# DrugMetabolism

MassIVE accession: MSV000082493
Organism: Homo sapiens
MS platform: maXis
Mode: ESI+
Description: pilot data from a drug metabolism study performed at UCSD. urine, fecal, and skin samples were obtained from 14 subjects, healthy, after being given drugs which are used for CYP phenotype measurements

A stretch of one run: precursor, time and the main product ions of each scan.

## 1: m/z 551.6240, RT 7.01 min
82.9446, 16
97.0204, 10
188.0657, 9
198.8587, 9
213.9917, 12
216.9204, 10
260.8148, 12
264.8445, 9
280.8820, 10
281.2885, 11
295.2189, 8
297.3309, 10
298.3385, 20
324.1295, 11
342.0024, 7
351.0239, 8
361.7984, 9
402.0747, 8
412.7558, 8
461.5093, 11
487.1884, 9
494.2222, 9
519.0199, 8
542.8505, 7
548.6056, 7
549.2763, 8
549.5011, 12
551.6288, 100

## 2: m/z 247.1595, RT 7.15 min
78.0657, 2
80.9479, 4
117.9632, 4
120.9721, 7
124.0858, 100
125.0896, 12
148.0869, 10
165.1095, 3
166.1124, 3
187.0721, 4
189.1065, 5
204.0166, 4
207.1407, 4
219.1199, 3
230.1354, 2

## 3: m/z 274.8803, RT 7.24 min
90.9770, 100
107.9682, 59
109.0642, 36
211.9634, 26
217.8896, 23
256.2611, 43
257.2751, 20
273.1617, 64
273.2509, 23

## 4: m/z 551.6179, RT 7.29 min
80.9466, 56
82.9444, 57
107.9659, 52
170.0316, 63
196.8564, 52
216.9204, 72
223.9041, 57
247.9339, 72
283.8370, 72
284.8572, 48
297.0126, 67
298.3423, 100
298.9835, 54
315.1992, 48
316.9789, 59
340.9629, 65
345.8999, 76
417.2243, 70
417.8688, 50
433.2704, 44
437.1934, 46
438.1977, 46
467.8455, 54
482.9708, 54
530.9909, 56
533.3615, 48
548.3047, 65
549.3284, 46

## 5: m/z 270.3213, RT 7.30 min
96.9231, 100
186.2237, 53
210.9953, 61
213.0031, 35
220.9589, 43
254.2491, 53

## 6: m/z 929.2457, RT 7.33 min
149.0464, 49
162.0144, 42
184.9804, 41
200.8588, 42
223.0585, 58
223.8813, 36
254.8272, 40
286.9914, 53
297.0812, 49
301.0537, 36
355.0985, 47
357.0641, 62
372.1127, 38
374.0746, 36
375.0507, 47
377.8810, 37
429.0881, 44
430.0976, 50
432.7535, 44
458.7878, 100
467.7332, 38
521.0214, 41
543.3572, 60
647.1525, 40
717.7278, 44
757.9188, 42
759.5255, 53
761.3013, 46

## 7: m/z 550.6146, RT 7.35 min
80.9450, 35
120.9837, 35
190.9010, 23
213.0156, 24
216.9187, 41
250.9029, 47
253.2102, 28
255.9346, 27
298.3187, 36
298.3548, 27
299.3514, 100
307.0887, 23
318.8473, 32
337.1805, 33
344.8636, 21
357.8060, 22
370.8139, 27
414.9484, 37
429.7716, 32
433.1905, 28
435.8718, 21
436.9865, 33
440.6553, 20
466.9525, 25
490.6537, 25
523.0676, 31
545.8079, 27
548.4488, 26

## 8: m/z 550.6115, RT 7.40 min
82.9486, 19
134.0174, 28
135.0034, 23
216.9199, 44
226.9560, 20
257.8816, 47
266.8446, 25
274.8232, 23
278.7870, 30
288.8332, 27
297.8381, 28
298.3507, 100
299.3455, 83
300.3479, 18
307.8729, 28
314.0596, 18
352.8990, 27
353.7588, 17
372.7516, 48
385.1796, 36
422.8730, 25
439.0498, 42
459.1148, 23
509.8821, 27
511.7031, 24
513.1306, 30
524.8207, 19
536.3342, 23

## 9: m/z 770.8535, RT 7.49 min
90.9762, 14
158.9608, 39
184.8857, 9
198.9450, 6
218.9222, 11
226.9484, 100
237.8941, 6
242.9248, 8
244.9116, 8
276.9090, 7
294.9378, 5
310.9110, 7
349.8547, 7
362.9322, 11
363.9326, 6
394.8857, 6
429.1555, 8
430.9188, 20
433.8202, 6
441.7770, 6
458.8326, 6
498.9009, 19
543.8892, 7
566.8987, 18
589.8875, 5
631.8331, 9
634.8813, 17
767.4544, 5

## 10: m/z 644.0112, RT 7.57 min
136.0477, 4
156.8909, 7
160.9606, 4
166.0498, 10
189.9126, 8
269.8443, 4
274.9439, 7
309.8903, 8
346.9105, 7
425.7092, 7
431.8308, 4
450.7859, 9
455.7974, 4
469.8020, 6
521.6541, 9
581.6898, 8
644.0131, 100
